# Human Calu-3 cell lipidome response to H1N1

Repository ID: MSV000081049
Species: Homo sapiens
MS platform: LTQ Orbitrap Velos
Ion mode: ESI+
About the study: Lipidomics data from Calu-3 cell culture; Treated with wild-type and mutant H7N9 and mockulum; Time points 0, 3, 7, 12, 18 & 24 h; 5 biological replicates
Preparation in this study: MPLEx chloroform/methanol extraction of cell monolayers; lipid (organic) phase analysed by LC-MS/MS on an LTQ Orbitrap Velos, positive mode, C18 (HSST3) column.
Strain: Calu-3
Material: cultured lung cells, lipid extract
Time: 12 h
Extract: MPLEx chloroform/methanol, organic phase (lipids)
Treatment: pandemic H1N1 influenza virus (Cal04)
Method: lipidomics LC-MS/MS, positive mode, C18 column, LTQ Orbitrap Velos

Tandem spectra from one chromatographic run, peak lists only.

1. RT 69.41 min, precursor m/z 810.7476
496.5082 : 15
497.4809 : 15
509.5039 : 21
510.4588 : 50
511.4729 : 50
522.5385 : 10
523.5057 : 31
524.4846 : 54
525.5002 : 51
535.5154 : 17
536.4672 : 78
537.4678 : 98
538.6334 : 35
539.4940 : 38
549.5076 : 11
550.6136 : 42
551.5098 : 54
552.5486 : 7
563.5013 : 22
564.5055 : 89
565.5334 : 100
578.5897 : 15
579.6176 : 24
592.5271 : 9
593.6122 : 20
630.7004 : 7
751.5607 : 15
793.6222 : 65

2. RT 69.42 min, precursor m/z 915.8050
96.0345 : 3
102.8513 : 3
150.1311 : 3
184.0730 : 100
185.0767 : 11
196.8839 : 3
210.2520 : 3
215.9035 : 3
225.8482 : 3
279.7697 : 4
326.8272 : 3
328.0160 : 3
386.3385 : 2
433.2550 : 2
553.5832 : 3
564.5108 : 3
576.6239 : 3
648.5252 : 3
716.6276 : 3
739.1502 : 3
794.5117 : 3
836.5593 : 4

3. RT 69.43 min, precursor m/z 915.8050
573.6333 : 14
584.6448 : 15
585.6034 : 17
586.6243 : 10
593.5194 : 11
597.7977 : 15
601.7213 : 19
611.6688 : 14
615.7715 : 11
621.6396 : 13
633.6555 : 59
634.6059 : 39
635.5139 : 12
636.6929 : 11
637.6530 : 15
645.5734 : 17
647.7915 : 18
648.5767 : 32
659.5939 : 35
660.6311 : 11
662.1971 : 15
733.8169 : 20
774.9474 : 17
855.7126 : 31
857.7881 : 19
897.3751 : 34
898.0430 : 60
898.9346 : 100

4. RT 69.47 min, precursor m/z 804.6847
184.0910 : 100
185.1785 : 4
229.2095 : 3
420.3533 : 7
488.7986 : 4
520.7097 : 13
521.7133 : 7
523.2222 : 2
524.4518 : 19
544.5038 : 4
548.5795 : 18
550.3810 : 18
566.5524 : 3
575.6125 : 6
599.7371 : 4
653.3430 : 3
658.5863 : 7
681.7985 : 6
716.6971 : 5
744.4572 : 4
746.2595 : 4
747.3221 : 4
758.5796 : 3
762.2612 : 2
774.7167 : 6
786.8616 : 20

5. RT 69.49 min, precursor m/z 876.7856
549.5966 : 4
551.4379 : 3
571.5647 : 11
573.5881 : 9
575.6242 : 15
576.4911 : 14
577.5224 : 30
578.5251 : 11
579.6187 : 10
580.6211 : 11
581.6448 : 4
595.4827 : 100
597.5653 : 53
599.5388 : 78
600.6098 : 3
601.5674 : 12
602.5500 : 12
603.5991 : 12
604.6792 : 5
621.5156 : 94
623.4819 : 26
649.6018 : 7
817.6498 : 29
818.4937 : 3
841.7679 : 12
859.7311 : 79
860.5507 : 4
876.7773 : 6

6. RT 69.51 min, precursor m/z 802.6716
184.0669 : 100
342.0164 : 5
419.7157 : 11
490.4143 : 4
517.7394 : 13
544.5208 : 10
546.6262 : 12
548.4838 : 3
560.5457 : 23
573.4568 : 3
591.2131 : 5
602.6133 : 10
619.3517 : 5
668.9556 : 6
784.9269 : 42

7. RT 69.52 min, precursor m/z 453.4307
85.1092 : 36
95.0584 : 15
99.1204 : 46
123.1082 : 20
124.9880 : 9
137.1463 : 19
139.1570 : 7
141.1466 : 66
151.0949 : 5
155.0874 : 66
169.1667 : 37
173.1945 : 10
179.2013 : 25
183.1708 : 15
197.1985 : 94
213.2407 : 33
225.1590 : 83
253.2020 : 5
263.2975 : 50
281.2628 : 100
285.2964 : 12
309.2905 : 5
380.3536 : 7
393.2389 : 19
394.3326 : 5
411.2928 : 16
435.4205 : 20
436.2576 : 36

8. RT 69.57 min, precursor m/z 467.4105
109.0592 : 16
111.1528 : 6
123.1162 : 13
125.1088 : 9
136.1684 : 2
137.0318 : 17
139.0640 : 3
151.1339 : 5
155.0742 : 65
165.1521 : 6
183.1503 : 15
204.0275 : 2
211.1885 : 5
239.2344 : 100
240.2807 : 5
257.2869 : 2
405.4475 : 3
407.2930 : 7
410.1596 : 2
445.8712 : 3
450.2430 : 8
451.2784 : 2
458.7478 : 5

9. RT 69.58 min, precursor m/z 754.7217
360.3146 : 6
363.4160 : 5
364.3836 : 10
392.4005 : 18
394.3257 : 9
451.8753 : 6
454.4881 : 6
462.9604 : 7
480.6994 : 9
481.5417 : 14
509.4485 : 5
523.5547 : 8
531.7097 : 5
565.6034 : 7
592.6698 : 5
613.5521 : 22
643.4659 : 6
656.7281 : 4
694.8857 : 20
695.6378 : 32
710.8622 : 7
711.8143 : 9
726.8959 : 8
736.1161 : 33
736.8177 : 38
737.7155 : 26
752.0490 : 5
754.7285 : 100

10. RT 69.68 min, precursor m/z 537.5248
123.0937 : 3
135.0843 : 1
137.1742 : 2
151.0818 : 4
169.1368 : 1
207.2037 : 3
211.1571 : 3
225.1573 : 11
226.2377 : 2
239.2597 : 8
247.0660 : 1
267.2241 : 1
281.3234 : 2
291.0803 : 1
297.3066 : 2
300.1502 : 1
319.9301 : 1
383.9930 : 1
404.3383 : 1
433.3235 : 1
435.2159 : 1
438.0148 : 1
477.3426 : 2
481.4489 : 1
495.3858 : 2
520.2524 : 5
528.6480 : 3
537.5198 : 100

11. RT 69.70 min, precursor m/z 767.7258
184.0961 : 9
185.0177 : 13
485.3704 : 12
571.4927 : 11
578.6667 : 9
621.6425 : 23
626.6604 : 15
627.6886 : 16
633.4724 : 13
639.4651 : 11
641.8132 : 11
643.7373 : 19
644.6171 : 17
647.5121 : 13
669.4882 : 100
670.3602 : 9
671.6414 : 22
708.6647 : 32
710.0835 : 9
724.6173 : 21
734.7942 : 18
735.4727 : 14
738.8700 : 29
740.4153 : 17
749.6321 : 80
750.6014 : 32
751.7581 : 23
761.3003 : 19

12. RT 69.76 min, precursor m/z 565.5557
141.1222 : 21
153.0836 : 8
168.1978 : 14
180.1287 : 26
197.1076 : 19
225.1949 : 36
226.2415 : 17
235.2654 : 13
238.1632 : 19
239.2426 : 41
253.3039 : 14
279.1360 : 16
281.2760 : 100
309.2265 : 97
339.2552 : 26
353.0563 : 14
372.3665 : 8
377.9349 : 9
412.2128 : 13
442.2645 : 33
467.5631 : 13
506.3502 : 29
509.3159 : 26
520.4277 : 8
522.5087 : 15
537.6260 : 37
547.4081 : 11
552.4030 : 25

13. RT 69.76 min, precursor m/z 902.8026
551.5502 : 7
563.6165 : 53
564.5709 : 100
571.5770 : 11
573.5474 : 12
577.6554 : 13
578.5674 : 11
579.7184 : 23
580.6852 : 19
589.6635 : 17
590.6128 : 30
597.6240 : 8
599.5226 : 61
601.6117 : 15
602.6398 : 23
603.5556 : 27
604.6590 : 10
619.5209 : 13
620.8077 : 10
621.5719 : 70
623.6599 : 21
625.6431 : 15
629.6620 : 9
647.6184 : 71
649.5805 : 19
843.8038 : 50
844.7273 : 8
885.7289 : 98

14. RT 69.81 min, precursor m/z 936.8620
384.1814 : 17
449.4791 : 26
460.0100 : 16
475.3076 : 13
549.6184 : 13
574.5804 : 16
589.6000 : 69
591.5740 : 26
638.5066 : 14
653.5168 : 15
654.4192 : 18
658.7239 : 19
680.6483 : 13
697.7743 : 16
753.8077 : 45
769.8247 : 24
804.5928 : 19
815.5361 : 13
825.9539 : 17
855.1144 : 25
864.7372 : 17
876.9689 : 23
893.9642 : 16
894.7157 : 18
896.0079 : 18
902.9255 : 19
918.6752 : 100
919.8909 : 39

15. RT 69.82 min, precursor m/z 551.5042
123.1131 : 9
125.0904 : 3
135.1451 : 2
137.1513 : 10
139.1576 : 2
151.0977 : 4
165.1617 : 4
211.1693 : 10
212.1709 : 5
221.1807 : 12
237.1655 : 5
238.2837 : 5
239.1987 : 100
240.2327 : 3
265.1912 : 9
266.2491 : 9
295.2562 : 3
297.2880 : 2
313.3160 : 3
322.3267 : 4
495.4081 : 10

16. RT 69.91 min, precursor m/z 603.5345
134.9983 : 3
149.0453 : 2
151.1307 : 2
163.1531 : 1
165.1326 : 1
247.1846 : 8
265.1844 : 44
266.2242 : 1
293.2785 : 1
303.2589 : 1
321.2113 : 10
323.2768 : 1
339.2554 : 11
511.5219 : 1
529.4810 : 8
547.4996 : 2
585.6142 : 1
603.5429 : 100

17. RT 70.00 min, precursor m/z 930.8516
95.0853 : 4
100.1123 : 100
120.8815 : 2
121.1013 : 3
184.0732 : 49
238.0050 : 3
269.2736 : 2
317.8025 : 3
325.9236 : 2
389.9305 : 3
554.4904 : 2
578.5065 : 4
604.5315 : 5
625.5176 : 7
626.5220 : 15
647.4971 : 12
648.5046 : 22
649.5178 : 3
653.8793 : 3
674.5197 : 4

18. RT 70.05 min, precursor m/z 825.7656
95.0859 : 10
184.0732 : 100
237.7762 : 7
251.8118 : 6
329.0542 : 6
394.1072 : 6
472.9173 : 7
525.4739 : 8
526.4852 : 9
549.4883 : 10
550.4932 : 10
551.4897 : 26
552.5007 : 21
554.5090 : 8
579.5257 : 11
580.5308 : 11
825.7778 : 6

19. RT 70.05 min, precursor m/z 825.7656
184.0399 : 10
467.4834 : 7
485.4194 : 11
489.3667 : 6
503.6881 : 6
523.6293 : 12
524.4149 : 28
525.5572 : 35
526.6569 : 36
531.5111 : 7
533.5743 : 8
550.5542 : 29
551.6547 : 99
552.5975 : 100
553.5368 : 70
554.6757 : 87
567.5502 : 6
578.4586 : 10
579.6855 : 32
580.5627 : 21
587.8094 : 11
597.6586 : 5
634.8030 : 7
739.8643 : 10
741.6221 : 6
766.7777 : 41
808.0311 : 17
808.8751 : 39

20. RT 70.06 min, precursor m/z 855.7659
184.0319 : 29
185.2133 : 34
478.4540 : 11
486.4310 : 20
508.5971 : 12
509.4377 : 26
510.6202 : 19
551.5956 : 42
571.5759 : 8
572.5113 : 29
573.5698 : 55
574.5472 : 25
575.5848 : 23
576.6744 : 13
579.6434 : 8
597.5333 : 39
598.6502 : 86
599.5143 : 100
600.6319 : 51
601.8015 : 33
609.4224 : 11
615.5471 : 16
625.6901 : 23
659.5792 : 15
675.8568 : 23
727.2466 : 14
837.7466 : 44
838.8113 : 14

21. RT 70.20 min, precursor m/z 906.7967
184.0806 : 3
577.6563 : 6
597.5906 : 4
598.5279 : 6
599.5354 : 7
600.6011 : 10
601.5778 : 5
602.5428 : 7
603.5498 : 6
605.6548 : 3
622.6077 : 4
623.5907 : 36
624.5555 : 100
625.5598 : 74
626.5583 : 49
627.5662 : 28
628.6888 : 3
649.6772 : 4
650.5635 : 9
651.6377 : 9
652.5891 : 4
848.8073 : 2
889.8523 : 5

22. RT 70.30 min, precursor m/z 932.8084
585.5684 : 3
587.5914 : 10
597.5800 : 3
599.6582 : 4
601.6650 : 3
603.6738 : 4
611.5808 : 6
621.5327 : 20
622.5786 : 11
623.5340 : 21
624.5970 : 11
625.5549 : 32
626.5627 : 22
627.5730 : 7
628.6165 : 4
629.6134 : 3
647.6071 : 4
649.5865 : 100
650.5657 : 56
651.5802 : 33
652.5852 : 16
653.5899 : 9
654.5821 : 5
675.6791 : 5
676.5955 : 3
677.6295 : 3
914.7625 : 5
915.8285 : 37

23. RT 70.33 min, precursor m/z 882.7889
184.0702 : 79
185.0597 : 10
313.2032 : 15
341.3452 : 9
507.9356 : 16
535.6890 : 19
545.7454 : 9
574.5516 : 26
598.4592 : 13
599.5742 : 19
600.5989 : 41
601.7583 : 39
602.6253 : 8
625.7050 : 8
627.6890 : 43
631.8077 : 9
685.8311 : 8
757.7209 : 12
771.0964 : 7
773.8789 : 8
797.4205 : 9
799.0015 : 7
823.7709 : 11
824.8866 : 9
825.5244 : 10
853.3260 : 8
864.7595 : 52
865.9196 : 100

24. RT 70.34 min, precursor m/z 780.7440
188.1885 : 5
234.9663 : 4
306.0344 : 8
392.3943 : 4
440.3161 : 5
497.2029 : 4
498.5821 : 7
504.1166 : 5
592.3715 : 13
684.8732 : 4
721.5510 : 8
752.7936 : 10
763.3324 : 5
780.7538 : 100

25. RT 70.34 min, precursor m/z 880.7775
184.0943 : 44
303.2813 : 15
313.1950 : 14
570.6919 : 14
573.2224 : 13
574.6464 : 32
577.7144 : 28
578.5037 : 22
596.5779 : 29
597.4645 : 34
598.6790 : 73
599.5121 : 100
600.6525 : 37
601.6019 : 58
602.7244 : 22
623.7349 : 18
624.6487 : 38
625.5997 : 93
626.5989 : 26
627.6708 : 46
642.3184 : 13
751.7792 : 13
821.8220 : 16
822.7776 : 29
847.7284 : 13
863.8450 : 55
864.9844 : 22
879.2296 : 13

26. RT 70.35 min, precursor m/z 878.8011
184.0658 : 9
538.7077 : 6
539.3090 : 5
565.5787 : 5
566.5544 : 13
571.4623 : 12
573.5331 : 18
576.7043 : 4
578.6097 : 31
579.6028 : 34
581.7161 : 9
595.5245 : 21
597.4821 : 42
599.5621 : 34
601.5808 : 13
604.6870 : 14
605.5952 : 12
606.7948 : 4
607.7416 : 7
623.5522 : 54
625.7005 : 12
627.5855 : 5
651.6167 : 6
819.6011 : 100
820.6034 : 15
843.9510 : 6
860.5514 : 5
861.7407 : 24

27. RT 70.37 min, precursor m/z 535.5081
113.1058 : 5
121.1400 : 9
123.0660 : 8
127.0630 : 5
135.0110 : 28
137.1662 : 16
149.1731 : 4
165.1645 : 7
191.1941 : 4
193.1604 : 4
195.1379 : 4
207.1900 : 11
211.2375 : 6
219.1153 : 5
223.2496 : 5
233.2189 : 4
237.1310 : 7
251.2848 : 31
251.9616 : 4
255.2231 : 4
263.2105 : 8
277.2507 : 4
281.2131 : 20
289.2301 : 39
299.2202 : 5
307.3638 : 100
308.2048 : 9
517.8102 : 5

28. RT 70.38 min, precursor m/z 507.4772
109.0533 : 9
111.1398 : 11
121.1109 : 5
123.1103 : 9
135.1410 : 11
137.0930 : 12
141.0876 : 5
149.1009 : 6
151.1430 : 11
163.1069 : 6
165.1913 : 5
169.1407 : 9
177.0889 : 10
179.1108 : 4
183.2168 : 5
191.1584 : 8
205.1694 : 11
207.1633 : 8
219.2101 : 6
221.1271 : 4
225.1714 : 18
233.1381 : 4
241.2171 : 6
247.2492 : 9
265.2420 : 4
289.2370 : 47
307.2253 : 100
323.2649 : 7

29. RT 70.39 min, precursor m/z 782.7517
184.0502 : 22
341.3938 : 8
390.4218 : 7
392.3957 : 16
432.2115 : 11
434.5156 : 6
474.5050 : 14
497.3447 : 8
501.2836 : 6
509.6636 : 11
523.5056 : 41
537.6376 : 26
551.6934 : 12
573.9030 : 7
593.4648 : 5
599.5175 : 28
628.7626 : 9
692.2531 : 11
705.4392 : 14
712.8083 : 7
722.6790 : 10
723.5769 : 100
725.2336 : 9
747.7546 : 13
755.0059 : 6
764.8340 : 31
765.8942 : 26
774.1263 : 13

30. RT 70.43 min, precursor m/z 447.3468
141.1504 : 65
149.1361 : 5
275.2607 : 2
289.1838 : 100
307.1355 : 31
337.1503 : 2
373.3036 : 3
386.9785 : 2
389.4729 : 3
412.0139 : 2
429.2913 : 12

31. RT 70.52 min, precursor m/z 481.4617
99.1379 : 25
109.0918 : 19
123.0882 : 24
125.1074 : 14
127.0861 : 47
139.0527 : 16
141.0753 : 70
155.1323 : 52
165.0492 : 23
169.2067 : 28
179.1736 : 10
183.1261 : 89
207.2470 : 21
211.1981 : 22
213.0560 : 46
225.2564 : 85
241.2736 : 44
253.2322 : 30
263.2120 : 65
291.3376 : 46
297.1591 : 16
309.2893 : 100
310.2889 : 11
390.2875 : 10
407.2802 : 10
421.1978 : 17
463.6770 : 28
472.3705 : 12

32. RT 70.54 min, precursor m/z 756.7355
184.0265 : 35
357.3365 : 10
390.3370 : 22
392.2788 : 50
399.4763 : 11
418.4522 : 9
455.4095 : 11
483.4762 : 46
496.5774 : 21
497.9005 : 9
522.2644 : 9
539.6506 : 18
586.6998 : 8
624.6302 : 9
644.6412 : 18
654.7727 : 11
671.6396 : 9
684.3191 : 9
697.5281 : 49
698.2021 : 9
698.8152 : 26
720.6973 : 17
721.8892 : 21
728.9847 : 10
737.9343 : 40
738.7484 : 100
739.6665 : 33
740.8079 : 11

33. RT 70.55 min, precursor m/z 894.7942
314.1921 : 16
370.4188 : 15
549.6336 : 35
553.6387 : 14
564.5433 : 16
566.7238 : 21
574.8068 : 28
582.1812 : 14
586.6237 : 38
590.1016 : 14
590.7179 : 15
598.6323 : 17
599.7015 : 17
612.6392 : 100
613.5864 : 84
614.7225 : 19
615.7816 : 14
625.4664 : 28
626.5746 : 22
638.6102 : 18
639.7828 : 26
652.6801 : 20
653.8043 : 19
711.7981 : 33
771.8121 : 14
806.5361 : 20
835.8195 : 18
876.9857 : 21

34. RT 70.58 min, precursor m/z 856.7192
184.0069 : 100
184.9642 : 10
552.6885 : 2
573.6228 : 6
574.5696 : 12
575.5466 : 11
593.7041 : 3
599.5665 : 7
600.6250 : 24
601.5917 : 33
603.6119 : 3
840.0632 : 6

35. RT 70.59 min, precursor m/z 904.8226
537.4836 : 5
538.6136 : 5
563.6411 : 2
564.6352 : 4
565.6191 : 12
566.6254 : 22
576.6445 : 4
577.5307 : 4
591.5867 : 6
592.6183 : 17
599.6295 : 3
603.5717 : 22
604.5839 : 73
605.5811 : 100
621.5266 : 3
623.6768 : 3
649.6485 : 5
845.7970 : 2
887.8143 : 40
904.8335 : 4

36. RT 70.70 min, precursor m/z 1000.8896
529.6194 : 30
574.7028 : 33
577.5900 : 28
579.6053 : 18
603.6422 : 100
653.3997 : 29
689.6852 : 29
701.8097 : 23
702.6193 : 23
718.3716 : 23
729.7410 : 45
739.7363 : 29
743.5038 : 28
813.8634 : 40
859.6696 : 19
868.7424 : 25
921.9100 : 57
940.0673 : 39
941.2767 : 30
942.7318 : 20
959.7692 : 40
963.8975 : 19
967.4001 : 23
979.7665 : 43
981.8610 : 57
983.0024 : 82
983.9105 : 27
984.9885 : 18

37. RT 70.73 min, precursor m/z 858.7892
313.2682 : 3
511.5127 : 2
529.5873 : 12
547.6215 : 8
575.5341 : 3
577.6252 : 24
585.4846 : 2
591.8065 : 2
603.6049 : 100
604.6771 : 6
631.4155 : 2
841.7904 : 20
843.0034 : 2

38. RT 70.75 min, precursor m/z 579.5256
122.1508 : 5
123.1511 : 12
135.1172 : 9
149.1583 : 5
151.1777 : 6
164.1933 : 5
165.1455 : 6
223.2399 : 6
239.2653 : 61
240.2100 : 53
241.3059 : 6
248.1989 : 22
249.1589 : 14
265.2430 : 88
266.2402 : 100
267.2481 : 42
304.3426 : 5
313.3709 : 16
314.3092 : 10
321.3380 : 14
322.3505 : 21
323.3468 : 12
504.5470 : 14
505.6022 : 11
523.5779 : 6

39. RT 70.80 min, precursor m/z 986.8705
394.1289 : 7
507.4466 : 9
549.6254 : 8
550.3257 : 6
575.5654 : 5
576.9922 : 6
577.6630 : 30
578.6625 : 100
579.6617 : 13
582.9117 : 6
603.7369 : 21
604.6559 : 30
605.7386 : 18
638.9058 : 7
646.5525 : 9
661.6444 : 12
681.6733 : 7
686.6625 : 7
701.4642 : 5
703.7275 : 13
865.5448 : 8
918.0608 : 7
925.7661 : 6
926.7527 : 23
937.8348 : 9
968.1528 : 23
969.2467 : 46
970.0646 : 12

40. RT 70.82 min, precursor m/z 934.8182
100.1122 : 38
184.0732 : 100
198.9028 : 14
249.3133 : 13
283.2624 : 41
311.2949 : 77
428.2416 : 13
593.8406 : 14
602.5202 : 27
603.5046 : 19
630.5509 : 32
651.5323 : 30
652.5345 : 56
845.4233 : 18
871.3794 : 18

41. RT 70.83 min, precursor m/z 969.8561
311.1384 : 14
320.3110 : 8
459.1415 : 9
577.7169 : 20
589.6252 : 18
620.5748 : 10
631.3149 : 10
683.5211 : 10
686.2679 : 21
687.5398 : 24
713.6630 : 14
741.9055 : 9
763.9197 : 16
798.6675 : 12
833.6956 : 14
837.7078 : 17
849.6144 : 10
909.5884 : 22
910.6672 : 17
913.2841 : 14
925.7992 : 13
927.0298 : 8
933.0518 : 19
934.0345 : 9
951.0996 : 36
952.0005 : 100
952.9033 : 42
953.5684 : 14

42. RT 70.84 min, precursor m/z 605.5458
134.9993 : 10
136.0648 : 3
137.1560 : 4
149.0429 : 9
151.1204 : 7
163.1650 : 4
165.1219 : 6
166.1650 : 4
179.1365 : 4
239.2333 : 9
247.1439 : 21
248.1833 : 17
265.2191 : 100
266.2012 : 67
267.1946 : 28
275.2509 : 4
293.2256 : 19
321.3164 : 22
322.2794 : 15
323.3760 : 8
339.3384 : 10
340.2695 : 14
341.2651 : 11
349.3010 : 11
530.5615 : 14
531.5230 : 20
548.6028 : 4
549.5903 : 5

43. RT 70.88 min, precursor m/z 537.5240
123.1238 : 10
127.0875 : 16
137.1827 : 19
169.1786 : 16
197.1849 : 10
225.2774 : 37
238.8497 : 13
281.3060 : 100
297.2454 : 80
313.3577 : 15
379.0978 : 13
439.8357 : 10

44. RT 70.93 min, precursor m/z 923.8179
282.8863 : 6
303.1626 : 7
420.4940 : 7
568.6884 : 7
572.6014 : 15
583.5229 : 28
585.8002 : 20
587.4539 : 11
591.4932 : 13
603.3987 : 12
615.6544 : 7
639.7293 : 31
641.6475 : 58
643.6071 : 11
740.8755 : 11
813.6248 : 36
814.8323 : 16
905.9412 : 100
906.8607 : 9

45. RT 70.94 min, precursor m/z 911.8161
339.3230 : 3
527.4448 : 6
545.5288 : 4
555.6103 : 16
571.6876 : 2
573.5808 : 13
581.6094 : 2
599.5732 : 4
601.5645 : 43
602.4900 : 2
603.6091 : 4
615.6327 : 2
625.5988 : 3
626.7114 : 3
627.6062 : 19
628.7043 : 5
629.5850 : 100
630.6145 : 11
631.5679 : 9
645.4177 : 4
647.6296 : 2
655.7246 : 11
657.7454 : 4
799.7372 : 3
813.8313 : 2
875.9667 : 2
893.8755 : 42
894.9036 : 8

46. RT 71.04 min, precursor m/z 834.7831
184.0629 : 69
375.1863 : 19
480.2351 : 14
535.5568 : 62
536.4692 : 16
537.6185 : 34
550.5470 : 20
551.5660 : 15
552.2218 : 15
561.6827 : 57
563.6884 : 45
569.7016 : 16
575.4773 : 33
576.6401 : 46
577.6057 : 100
578.6786 : 73
635.4593 : 24
636.8062 : 21
644.7393 : 20
660.6795 : 29
663.4871 : 14
690.9758 : 15
752.7261 : 20
773.6477 : 14
774.5938 : 32
775.5752 : 15
776.8036 : 20
818.1691 : 42

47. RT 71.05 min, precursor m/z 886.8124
314.2712 : 5
342.3579 : 5
347.1515 : 6
527.4314 : 8
528.6407 : 14
530.7517 : 8
546.5384 : 16
555.6672 : 7
556.7599 : 8
566.6038 : 6
573.5799 : 8
574.4841 : 7
589.6745 : 10
601.7056 : 55
602.5988 : 95
603.5656 : 29
604.6395 : 29
629.1559 : 10
629.8059 : 31
630.6203 : 100
631.6647 : 11
645.6517 : 7
658.9562 : 5
788.9442 : 8
803.0024 : 5
816.9142 : 8
868.8939 : 76
869.7732 : 14

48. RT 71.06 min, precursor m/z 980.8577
574.6293 : 4
575.4944 : 3
599.5975 : 5
601.7458 : 5
603.5809 : 19
627.5389 : 3
629.6167 : 3
631.7162 : 5
633.6421 : 3
634.6420 : 4
635.6506 : 6
653.7395 : 11
655.6705 : 4
657.7317 : 3
673.6653 : 2
679.6696 : 2
681.6570 : 27
682.9291 : 2
683.6819 : 9
685.7895 : 4
945.9249 : 11
962.1760 : 2
963.8730 : 100

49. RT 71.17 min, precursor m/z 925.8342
493.5946 : 29
512.1373 : 14
564.2915 : 26
601.6797 : 57
615.6358 : 19
639.6089 : 38
643.7724 : 66
657.5883 : 39
663.8529 : 18
671.6086 : 47
673.6063 : 35
725.6981 : 64
735.2687 : 18
893.1324 : 25
898.2402 : 14
907.1276 : 38
908.0314 : 100
916.9962 : 35
922.3652 : 20

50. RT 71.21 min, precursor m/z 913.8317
287.1403 : 3
360.2335 : 6
509.6611 : 11
535.6599 : 5
537.5453 : 14
552.5532 : 3
563.5787 : 27
564.6418 : 17
565.7672 : 7
566.6380 : 6
578.5308 : 4
580.4601 : 4
581.5655 : 7
592.7164 : 6
613.7187 : 6
615.4475 : 4
628.6929 : 7
629.6099 : 5
630.6761 : 9
643.6498 : 6
657.6349 : 9
677.7343 : 7
783.7272 : 6
853.6663 : 27
854.7966 : 7
895.9988 : 30
896.9050 : 100
897.6986 : 4

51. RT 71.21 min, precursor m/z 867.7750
199.2401 : 2
281.3345 : 2
287.2252 : 4
295.2361 : 4
313.2765 : 14
343.2455 : 3
371.3852 : 7
385.4721 : 2
509.6138 : 2
517.4805 : 2
531.7820 : 3
535.5808 : 2
537.5370 : 100
543.5542 : 3
563.6434 : 11
585.6927 : 11
597.5361 : 2
601.6909 : 4
611.6643 : 44
612.9707 : 3
625.6229 : 41
627.6247 : 13
775.6998 : 2
797.8331 : 2
832.0024 : 3
849.9176 : 17
